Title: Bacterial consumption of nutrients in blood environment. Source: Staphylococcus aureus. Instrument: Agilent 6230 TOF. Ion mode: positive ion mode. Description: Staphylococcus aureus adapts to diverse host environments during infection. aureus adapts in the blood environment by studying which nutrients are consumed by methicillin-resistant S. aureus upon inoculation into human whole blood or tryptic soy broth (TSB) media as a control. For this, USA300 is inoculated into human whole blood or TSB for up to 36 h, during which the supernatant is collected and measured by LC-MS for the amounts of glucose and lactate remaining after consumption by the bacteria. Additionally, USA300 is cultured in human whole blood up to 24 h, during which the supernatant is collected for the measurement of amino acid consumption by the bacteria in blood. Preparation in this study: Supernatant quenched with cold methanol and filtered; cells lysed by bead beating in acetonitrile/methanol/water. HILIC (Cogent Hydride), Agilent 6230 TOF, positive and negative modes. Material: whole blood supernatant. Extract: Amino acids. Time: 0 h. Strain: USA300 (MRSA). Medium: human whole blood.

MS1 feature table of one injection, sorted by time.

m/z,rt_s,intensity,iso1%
293.176,11,8.3e3,-
426.220,14,8.0e3,-
408.343,19,1.2e4,-
466.344,19,8.2e3,-
139.116,20,3.7e4,-
164.093,20,1.4e4,-
413.298,21,1.3e4,-
293.177,21,9.7e3,-
413.306,23,1.4e4,-
280.165,23,1.0e4,-
466.343,27,8.5e3,-
270.113,27,8.4e3,-
424.358,29,1.3e4,-
540.435,29,8.2e3,-
136.119,31,1.1e4,-
881.341,33,1.3e4,-
139.116,34,3.7e4,-
408.344,35,1.2e4,-
144.116,36,9.6e3,-
424.365,37,1.3e4,-
539.373,37,1.3e4,-
478.308,37,1.1e4,-
422.309,37,9.1e3,-
364.332,37,8.2e3,-
260.173,37,7.9e3,-
413.300,38,1.3e4,-
454.005,44,1.4e4,-
232.989,44,9.6e3,-
157.133,44,9.0e3,-
501.373,44,8.3e3,-
223.081,45,3.1e4,-
438.030,45,2.0e4,-
433.075,45,1.9e4,-
228.033,45,1.2e4,-
244.009,45,9.3e3,-
249.058,47,9.9e3,-
452.383,47,8.3e3,-
881.278,48,1.0e4,-
350.151,49,9.3e3,-
232.031,49,8.9e3,-
415.304,49,7.9e3,-
365.173,50,1.4e4,-
644.553,50,1.1e4,-
241.112,50,9.8e3,-
173.120,50,9.7e3,-
512.279,50,9.4e3,-
490.233,50,8.8e3,-
426.200,51,1.2e4,-
209.168,51,8.4e3,-
447.336,52,4.0e4,-
519.351,52,1.3e4,-
151.112,52,1.1e4,-
385.164,52,1.0e4,-
255.172,52,8.9e3,-
419.308,52,8.9e3,-
209.174,52,8.5e3,-
666.689,53,1.7e4,48
607.348,53,1.5e4,-
881.364,53,1.3e4,-
504.329,54,4.9e4,39
538.343,54,3.5e4,-
496.308,54,2.1e4,-
179.160,54,1.6e4,-
448.331,54,1.2e4,-
540.334,54,1.1e4,-
701.335,54,1.0e4,-
608.380,54,1.0e4,-
827.214,54,8.3e3,-
416.317,55,2.4e4,-
149.120,55,2.2e4,-
165.147,55,1.7e4,-
474.355,55,1.0e4,-
541.248,56,1.1e4,-
91.075,56,9.2e3,-
432.313,57,2.1e4,40
696.347,57,1.9e4,-
573.450,58,4.8e4,41
592.477,58,4.7e4,-
315.257,58,4.6e4,-
547.429,58,3.8e4,-
558.463,58,3.7e4,-
610.502,58,3.5e4,-
611.490,58,2.8e4,-
608.477,58,1.9e4,-
305.169,58,1.9e4,-
628.509,58,1.1e4,-
200.187,58,9.2e3,-
614.524,59,5.0e4,-
569.470,59,3.8e4,-
113.132,59,3.6e4,-
524.434,59,3.6e4,-
565.445,59,3.4e4,-
567.460,59,3.4e4,-
71.085,59,2.8e4,-
511.397,59,2.5e4,-
609.474,59,2.4e4,-
570.466,59,2.1e4,-
496.401,59,2.1e4,-
556.444,59,1.9e4,-
405.370,59,1.8e4,-
